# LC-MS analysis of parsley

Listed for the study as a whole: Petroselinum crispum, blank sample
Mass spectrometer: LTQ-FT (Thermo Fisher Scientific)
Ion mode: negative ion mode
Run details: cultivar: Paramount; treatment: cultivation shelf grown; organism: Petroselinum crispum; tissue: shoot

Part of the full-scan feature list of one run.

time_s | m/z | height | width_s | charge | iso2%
3001 | 481.1717 | 5.5e4 | 16 | 1 | -
3001 | 885.1742 | 3.4e4 | 14 | - | -
3001 | 999.2797 | 2.8e4 | 12 | 1 | -
3001 | 690.9004 | 2.7e4 | 8 | - | -
3001 | 614.1371 | 2.6e4 | 13 | - | -
3001 | 421.2078 | 2.4e4 | 16 | - | -
3001 | 911.2845 | 2.4e4 | 14 | 1 | -
3003 | 899.1906 | 3.5e4 | 12 | 1 | -
3003 | 541.1930 | 2.9e4 | 16 | - | -
3005 | 651.1202 | 6.3e4 | 22 | 1 | -
3005 | 699.1781 | 5.2e4 | 22 | 1 | -
3005 | 975.3167 | 4.5e4 | 16 | 1 | -
3005 | 580.0948 | 4.3e4 | 22 | - | -
3005 | 626.1199 | 3.8e4 | 22 | - | -
3005 | 501.1618 | 3.3e4 | 24 | - | -
3005 | 1093.2475 | 2.8e4 | 18 | 1 | -
3005 | 553.0759 | 2.4e4 | 20 | - | -
3007 | 1294.2617 | 8.2e4 | 12 | 2 | -
3007 | 1036.1692 | 4.3e4 | 14 | - | -
3007 | 614.1759 | 3.9e4 | 10 | - | -
3007 | 552.7599 | 2.9e4 | 19 | - | -
3007 | 697.1614 | 2.2e4 | 22 | - | -
3008 | 1283.2616 | 9.6e4 | 16 | 1 | 32
3008 | 963.3161 | 9.6e4 | 14 | 1 | -
3008 | 793.2568 | 3.2e4 | 18 | 1 | -
3008 | 1035.2425 | 2.5e4 | 12 | 1 | -
3010 | 481.2294 | 6.6e4 | 15 | 1 | -
3010 | 739.1885 | 5.0e4 | 15 | 1 | -
3010 | 1223.5214 | 4.0e4 | 13 | 1 | -
3010 | 614.1584 | 3.8e4 | 20 | - | -
3010 | 690.9256 | 3.2e4 | 12 | - | -
3010 | 552.7461 | 3.0e4 | 30 | - | -
3010 | 445.2081 | 2.4e4 | 15 | - | -
3010 | 789.6266 | 2.3e4 | 16 | - | -
3012 | 975.2435 | 6.4e4 | 15 | 1 | 14
3012 | 999.3374 | 2.8e4 | 15 | 1 | -
3014 | 1165.4789 | 6.7e4 | 12 | 1 | 26
3014 | 515.1772 | 4.1e4 | 11 | 1 | -
3014 | 651.1473 | 2.7e4 | 14 | - | -
3014 | 1033.2834 | 2.2e4 | 12 | 1 | -
3016 | 1001.4458 | 2.8e4 | 10 | - | -
3016 | 1107.4364 | 2.7e4 | 11 | 1 | -
3016 | 901.2423 | 2.6e4 | 21 | 1 | -
3016 | 459.1508 | 2.2e4 | 19 | - | -
3018 | 447.2237 | 4.7e4 | 15 | - | -
3018 | 961.2993 | 2.5e4 | 28 | - | -
3018 | 977.2956 | 2.1e4 | 16 | 1 | -
3020 | 631.2819 | 4.5e4 | 15 | 1 | -
3022 | 705.2035 | 4.8e4 | 14 | 1 | -
3022 | 573.2554 | 2.5e4 | 14 | 1 | -
3024 | 761.2297 | 2.8e4 | 15 | 1 | -
3025 | 489.1978 | 6.4e4 | 20 | 1 | -
3025 | 459.1872 | 3.5e4 | 15 | 1 | -
3027 | 709.1773 | 5.8e4 | 13 | 1 | -
3028 | 539.2346 | 3.3e4 | 11 | 1 | 27
3030 | 607.3337 | 4.2e4 | 17 | 1 | -
3030 | 913.4300 | 2.8e4 | 11 | 1 | -
3030 | 1073.3739 | 2.2e4 | 21 | - | -
3030 | 627.2507 | 2.2e4 | 12 | - | -
3031 | 1143.3801 | 5.1e4 | 14 | 1 | 18
3033 | 917.4606 | 9.1e4 | 12 | 1 | 15
3034 | 941.3302 | 7.4e4 | 17 | 1 | 17
3034 | 1129.4937 | 4.0e4 | 12 | 1 | -
3034 | 929.4606 | 2.5e4 | 11 | - | -
3036 | 1041.3471 | 8.6e4 | 12 | 1 | 18
3036 | 569.1875 | 6.2e4 | 12 | 1 | -
3036 | 1153.3648 | 3.0e4 | 12 | 1 | -
3036 | 690.9488 | 2.5e4 | 12 | - | -
3036 | 552.7609 | 2.4e4 | 11 | - | -
3036 | 953.3302 | 2.4e4 | 11 | 1 | -
3038 | 1253.2873 | 2.5e4 | 13 | 1 | -
3039 | 511.1458 | 3.0e4 | 19 | - | -
3039 | 479.2135 | 2.2e4 | 19 | - | -
3041 | 691.1873 | 5.1e4 | 19 | 1 | -
3042 | 1183.3744 | 4.2e4 | 12 | 1 | -
3042 | 1283.2964 | 3.1e4 | 12 | 1 | 29
3042 | 614.1822 | 2.6e4 | 21 | - | -
3044 | 299.0560 | 1.0e5 | 35 | 1 | -
3044 | 605.3181 | 3.8e4 | 19 | 1 | -
3044 | 467.1559 | 2.6e4 | 14 | - | -
3046 | 577.2141 | 7.5e4 | 21 | 1 | -
3046 | 647.2718 | 4.0e4 | 14 | 1 | -
3046 | 761.2296 | 3.6e4 | 15 | 1 | -
3048 | 491.2134 | 2.7e4 | 15 | 1 | -
3048 | 690.9297 | 2.2e4 | 11 | - | -
3050 | 639.2294 | 6.1e4 | 18 | 1 | -
3050 | 651.1472 | 2.8e4 | 25 | - | -
3052 | 421.2079 | 3.2e4 | 17 | 1 | -
3052 | 967.3108 | 2.9e4 | 23 | 1 | -
3052 | 1325.4174 | 2.2e4 | 15 | 1 | -
3054 | 679.3539 | 3.6e4 | 15 | 1 | -
3054 | 691.2617 | 3.3e4 | 19 | 1 | -
3055 | 816.1989 | 3.9e4 | 15 | 1 | -
3057 | 1029.3477 | 3.7e4 | 23 | 1 | 19
3059 | 547.2033 | 4.9e4 | 15 | 1 | -
3059 | 699.2502 | 3.3e4 | 15 | 1 | -
3061 | 1139.3120 | 9.5e4 | 14 | 1 | 20
3061 | 553.2502 | 3.8e4 | 28 | - | -
3061 | 593.2085 | 3.0e4 | 17 | 1 | -
3061 | 547.0985 | 2.8e4 | 18 | - | -
